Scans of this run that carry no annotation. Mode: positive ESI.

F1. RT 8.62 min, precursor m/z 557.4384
s (25-100%) | 557.432
m (5-25%) | 125.091 127.073 152.061 166.093 224.063 554.488 555.422
w (0-5%) | 157.118 207.098 270.262 313.247 536.420 555.306

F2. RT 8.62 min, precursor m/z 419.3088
s (25-100%) | 111.044 177.129 178.118 183.143 212.182 217.191 247.168 253.139 263.162 277.254 399.282 403.366 417.229 417.386

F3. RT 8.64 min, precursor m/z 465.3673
s (25-100%) | 465.363
m (5-25%) | 91.078 99.082 124.048 133.103 151.156 165.170 192.143 201.162 268.255 347.232 403.245 463.285 463.354

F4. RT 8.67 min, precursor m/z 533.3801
s (25-100%) | 533.380
m (5-25%) | 104.998 142.122 161.125 163.143 254.244 263.165 275.120 280.260 296.260 298.282 516.482 531.361 531.429

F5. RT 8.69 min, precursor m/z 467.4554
s (25-100%) | 240.229 465.371 467.462
m (5-25%) | 129.089 183.209 207.108 253.110 254.245 267.271 268.255 269.265 282.104 403.253 465.245

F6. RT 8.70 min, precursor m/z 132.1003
s (25-100%) | 86.100 132.103
m (5-25%) | 115.075

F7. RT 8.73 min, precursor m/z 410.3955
s (25-100%) | 410.394
m (5-25%) | 83.084 107.084 115.075 143.057 149.134 164.149 191.101 223.097 323.188 349.204 369.167 383.380 408.318

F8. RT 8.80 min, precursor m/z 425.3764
s (25-100%) | 107.084 125.098 149.131 171.115 177.160 193.087 195.176 203.175 205.199 237.112 423.191 423.254 423.342 425.382

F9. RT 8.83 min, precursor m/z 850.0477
s (25-100%) | 808.000 850.047
m (5-25%) | 199.153 225.922 233.171 245.939 433.328 451.954 523.965 543.354 655.979 675.998 808.995 847.577

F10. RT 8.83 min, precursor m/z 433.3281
s (25-100%) | 433.329
m (5-25%) | 167.114 215.131 253.191 263.165 341.147 346.192 347.177 375.250 378.959 395.295 417.298 431.256 431.360

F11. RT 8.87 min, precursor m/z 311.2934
s (25-100%) | 247.242 265.248 311.294
m (5-25%) | 107.083 109.103 111.118 177.162 197.079 237.111 248.242 266.257 270.282 309.132 309.166

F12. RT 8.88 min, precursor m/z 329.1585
s (25-100%) | 172.103 265.250 299.107 329.161
m (5-25%) | 183.058 195.100 197.084 226.106 230.900 253.104 311.191 313.236 327.172 327.343

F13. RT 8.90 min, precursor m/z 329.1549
s (25-100%) | 240.091 327.168 329.158
m (5-25%) | 96.050 111.082 137.057 145.098 178.168 179.107 184.059 267.191 271.236 312.282 327.240

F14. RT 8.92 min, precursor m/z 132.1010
s (25-100%) | 121.960 132.099
m (5-25%) | 84.056

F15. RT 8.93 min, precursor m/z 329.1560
s (25-100%) | 329.154
m (5-25%) | 139.066 179.106 185.102 211.139 229.157 231.198 239.122 256.134 327.142 327.170
w (0-5%) | 255.110

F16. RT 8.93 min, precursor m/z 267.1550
s (25-100%) | 107.081 165.162 169.050 199.167 207.136 228.234 233.189 249.150
m (5-25%) | 210.083

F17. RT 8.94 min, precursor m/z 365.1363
s (25-100%) | 365.131
m (5-25%) | 363.262
w (0-5%) | 123.040 157.104 184.091 209.015 213.200 222.152 239.090 239.116 262.143 343.107 347.179 363.217

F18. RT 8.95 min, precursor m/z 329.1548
s (25-100%) | 329.158
m (5-25%) | 98.980 111.079 121.014 123.084 137.056 159.083 181.120 197.072 239.087 241.061 271.134 327.146 327.287

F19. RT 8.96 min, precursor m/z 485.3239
s (25-100%) | 485.321
m (5-25%) | 124.086 302.235 324.322 483.240 483.395
w (0-5%) | 191.105 213.121 235.971 279.153 280.171 284.289 382.114 482.457

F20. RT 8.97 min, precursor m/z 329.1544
s (25-100%) | 183.067 329.155
m (5-25%) | 94.076 113.056 179.103 185.191 223.140 247.876 270.284 283.151 310.315 311.182 327.152 327.250

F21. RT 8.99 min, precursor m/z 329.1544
s (25-100%) | 329.159
m (5-25%) | 86.096 95.043 139.037 165.085 183.067 197.079 207.135 239.093 251.142 255.111 269.150 270.275 327.175

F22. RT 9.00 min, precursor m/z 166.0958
s (25-100%) | 166.096
m (5-25%) | 124.089 125.090

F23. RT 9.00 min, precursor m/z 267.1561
s (25-100%) | 267.154
m (5-25%) | 123.041 137.091 169.121 171.113 173.088 175.151 203.139 249.143 249.166
w (0-5%) | 249.258

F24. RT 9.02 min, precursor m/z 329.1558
s (25-100%) | 329.156
m (5-25%) | 95.082 109.068 153.088 173.132 179.093 197.122 207.143 221.220 299.259 300.120 309.212 311.174 327.280

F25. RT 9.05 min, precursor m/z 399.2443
s (25-100%) | 101.096 109.104 121.066 165.089 199.077 243.101 299.169 323.137 325.860 335.322 379.332 383.243 397.377
m (5-25%) | 397.315

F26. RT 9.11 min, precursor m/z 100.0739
s (25-100%) | 100.074 100.110
m (5-25%) | 99.081 100.262

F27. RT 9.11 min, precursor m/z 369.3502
s (25-100%) | 369.347
m (5-25%) | 99.037 111.078 145.102 149.098 159.118 161.131 215.175 229.199 257.238 287.286 309.204 349.240 367.349

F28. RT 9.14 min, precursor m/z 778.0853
s (25-100%) | 87.041 561.961 693.991 736.044 778.076
m (5-25%) | 101.095 118.089 175.132 203.128 255.228 299.065 449.963 469.966 695.008

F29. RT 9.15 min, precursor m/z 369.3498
s (25-100%) | 99.042 101.099 162.129 220.216 243.230 257.200 367.275 369.345
m (5-25%) | 109.102 179.188 234.238 250.968 276.187 355.081

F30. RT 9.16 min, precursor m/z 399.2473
s (25-100%) | 81.069 162.135 195.101 199.075 203.185 221.109 299.167 345.307 399.244
m (5-25%) | 125.090 263.127 271.148 338.157 397.331

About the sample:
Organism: Homo sapiens
MS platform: maXis
Preparation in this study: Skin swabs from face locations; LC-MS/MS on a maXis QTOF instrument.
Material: facial skin swab
Treatment: Colgate facial cleanser
Time: day 1, 0 hours after first use
Project: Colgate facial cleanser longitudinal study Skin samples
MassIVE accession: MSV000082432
